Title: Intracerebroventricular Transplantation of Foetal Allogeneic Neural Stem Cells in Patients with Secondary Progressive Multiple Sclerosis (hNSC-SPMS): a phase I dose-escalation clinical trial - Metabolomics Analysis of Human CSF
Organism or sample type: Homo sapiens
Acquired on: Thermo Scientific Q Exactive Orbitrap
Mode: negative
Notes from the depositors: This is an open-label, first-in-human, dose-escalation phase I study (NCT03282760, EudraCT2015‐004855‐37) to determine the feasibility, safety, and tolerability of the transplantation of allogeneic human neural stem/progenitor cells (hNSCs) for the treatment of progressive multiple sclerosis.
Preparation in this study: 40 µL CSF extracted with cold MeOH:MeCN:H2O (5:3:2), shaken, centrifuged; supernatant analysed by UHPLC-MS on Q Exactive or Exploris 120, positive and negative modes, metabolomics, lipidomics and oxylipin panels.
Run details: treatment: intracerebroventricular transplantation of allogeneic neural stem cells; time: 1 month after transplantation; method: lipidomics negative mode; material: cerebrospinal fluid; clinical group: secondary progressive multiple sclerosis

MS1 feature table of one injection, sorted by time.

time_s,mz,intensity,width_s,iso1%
268,312.173,1.7e4,73,-
268,525.112,9.1e3,9,-
268,284.031,8.9e3,9,-
268,167.019,8.8e3,5,-
268,388.177,8.5e3,9,-
268,215.093,8.3e3,5,-
268,214.189,7.4e3,6,-
268,177.103,6.8e3,3,-
268,291.200,6.4e4,65,19
268,437.209,3.9e4,65,-
268,126.904,3.2e4,88,-
268,371.157,1.1e4,16,-
268,704.599,1.1e4,32,-
268,279.164,1.1e4,20,-
268,239.159,1.1e4,31,-
268,554.347,1.1e4,20,-
268,509.119,1.0e4,19,-
268,449.098,9.2e3,6,-
269,551.033,2.3e4,26,-
269,567.297,1.8e4,28,-
269,171.888,1.2e4,25,-
269,282.252,1.0e4,20,-
269,659.324,1.0e4,4,-
269,848.666,8.0e3,4,-
269,478.253,7.1e4,60,-
269,225.926,5.9e4,62,-
269,859.708,1.1e4,14,-
269,200.129,8.3e3,3,-
269,299.259,1.5e4,69,-
269,394.961,8.0e3,3,-
269,143.990,7.3e3,5,-
270,339.200,4.6e4,63,-
270,222.952,3.2e4,63,-
270,701.334,2.5e4,27,-
270,448.065,9.5e3,13,-
270,501.205,2.4e4,33,-
270,720.348,7.9e3,3,-
270,367.359,7.4e3,5,-
271,311.169,8.8e4,68,-
271,463.235,2.0e4,37,-
271,649.010,1.5e4,26,-
271,285.271,9.3e3,24,-
271,209.093,8.5e3,3,-
271,144.865,8.2e3,6,-
271,330.024,7.6e3,11,-
271,232.998,7.6e3,3,-
271,316.965,7.3e3,4,-
271,211.953,1.6e4,41,-
271,425.277,1.5e4,29,-
271,433.121,1.1e4,19,-
271,245.984,1.1e4,6,-
271,265.947,1.0e4,8,-
271,217.878,8.7e3,15,-
271,357.014,8.5e3,6,-
271,204.114,8.0e3,3,-
272,265.148,5.8e4,68,22
272,447.135,2.1e4,33,-
272,205.090,1.5e4,59,-
272,247.014,1.5e4,32,-
272,222.680,1.2e4,4,-
272,162.019,9.4e3,9,-
272,331.020,7.9e3,3,-
272,353.201,7.0e3,3,-
272,453.169,4.2e4,59,31
272,184.927,2.8e4,58,-
272,397.245,2.3e4,29,-
272,391.192,1.1e4,58,-
272,238.948,1.1e4,13,-
272,473.219,1.1e4,31,-
272,306.200,9.5e3,3,-
272,502.209,7.2e3,7,-
272,155.910,1.5e4,28,-
272,289.034,1.2e4,3,-
272,582.981,1.0e4,13,-
272,228.111,1.0e4,32,-
272,375.043,9.5e3,4,-
272,683.323,9.5e3,5,-
272,161.913,8.5e3,5,-
273,417.192,5.5e4,61,-
273,524.112,2.1e4,29,-
273,519.297,1.9e4,29,-
273,209.085,1.4e4,32,-
273,212.927,1.1e4,29,-
273,787.673,1.0e4,9,-
273,162.965,9.7e3,26,-
273,762.395,9.1e3,6,-
273,283.228,8.5e3,5,-
273,773.635,8.5e3,3,-
273,279.164,7.7e3,5,-
273,139.006,4.1e4,66,-
273,165.837,2.1e4,30,-
273,223.375,1.9e4,7,-
273,189.861,1.7e4,35,-
273,455.166,1.6e4,31,-
273,205.000,1.0e4,17,-
273,443.243,1.0e4,7,-
273,197.930,1.0e4,13,-
273,128.034,7.6e3,2,-
274,288.031,8.2e4,61,-
274,413.155,3.6e4,40,-
274,376.185,2.0e4,34,-
274,490.254,1.0e4,14,-
274,142.019,8.5e3,4,-
274,183.930,7.7e3,7,-
275,263.950,2.5e4,33,-
275,761.391,1.7e4,64,-
275,302.148,1.6e4,64,-
275,320.990,8.5e3,5,-
275,717.614,7.9e3,4,-
275,199.108,7.5e3,4,-
275,453.205,2.2e4,31,-
275,190.859,1.7e4,28,-
275,307.195,1.1e4,59,-
275,615.297,1.0e4,25,-
275,185.030,8.7e3,3,-
275,213.926,8.3e3,13,-
275,211.946,1.1e5,59,-
275,375.182,8.5e4,66,-
275,526.253,6.8e4,63,24
275,297.153,3.7e4,67,-
275,305.216,2.2e4,64,-
275,290.969,1.8e4,28,-
275,156.980,1.4e4,44,-
275,478.217,1.2e4,26,-
275,200.129,1.1e4,6,-
275,187.108,9.0e3,5,-
275,664.984,8.6e3,6,-
276,179.955,2.7e4,34,-
276,171.077,8.7e3,6,-
277,301.145,7.8e4,70,-
277,413.223,1.4e4,29,-
277,206.093,1.0e4,4,-
277,408.268,8.8e3,8,-
277,388.177,8.4e3,7,-
277,229.144,1.1e4,17,-
277,270.216,1.0e4,19,-
277,292.062,9.7e3,9,-
277,131.070,7.5e3,2,-
277,209.093,7.4e3,4,-
277,284.162,7.4e3,4,-
277,489.250,2.8e4,33,-
277,719.345,1.8e4,45,-
277,273.979,1.5e4,53,-
277,497.167,1.1e4,5,-
277,441.254,1.1e4,27,-
277,222.988,1.1e4,6,-
277,162.842,8.0e3,7,-
277,187.133,7.5e3,3,-
278,305.023,6.7e4,34,-
278,387.027,6.4e4,30,-
278,309.175,1.3e4,63,-
278,191.857,1.1e4,26,-
278,618.485,8.6e3,3,-
278,683.323,8.2e3,2,-
278,126.055,8.1e3,13,-
278,245.984,7.5e3,4,-
278,168.913,7.5e3,7,-
279,171.066,8.8e3,5,-
279,285.114,8.3e3,4,-
279,448.065,7.9e3,3,-
279,203.059,7.5e3,6,-
279,200.904,1.1e4,56,-
279,159.102,9.3e3,18,-
279,227.973,1.1e4,17,-
279,717.614,7.9e3,3,-
280,205.000,1.0e4,6,-
281,201.113,7.0e3,3,-
281,205.961,2.1e4,54,-
281,178.942,1.1e4,30,-
282,350.948,1.5e4,23,-
282,320.955,1.5e4,5,-
282,192.994,1.4e4,54,-
282,199.046,1.2e4,10,-
282,192.856,1.1e4,25,-
282,331.997,1.1e4,5,-
282,144.865,9.6e3,5,-
282,395.069,9.2e3,4,-
282,219.977,1.1e5,36,-
282,345.000,8.7e4,3,17
282,192.958,8.7e4,31,-
282,176.980,7.9e4,36,15
282,329.022,6.1e4,4,23
282,361.990,4.3e4,6,-
282,394.982,3.3e4,3,-
282,334.970,3.3e4,6,38
282,194.955,3.2e4,30,-
282,346.012,2.9e4,5,-
282,393.963,2.8e4,26,-
282,360.977,2.7e4,3,-
282,347.974,1.7e4,18,-
282,364.989,1.6e4,3,-
282,517.005,1.6e4,2,-
282,377.967,1.5e4,21,-
282,240.969,1.3e4,35,-
282,172.993,1.1e4,17,-
282,204.000,1.1e5,30,-
282,220.996,6.8e4,6,-
282,379.004,5.6e4,3,39
282,157.035,5.1e4,5,-
282,378.984,4.1e4,4,-
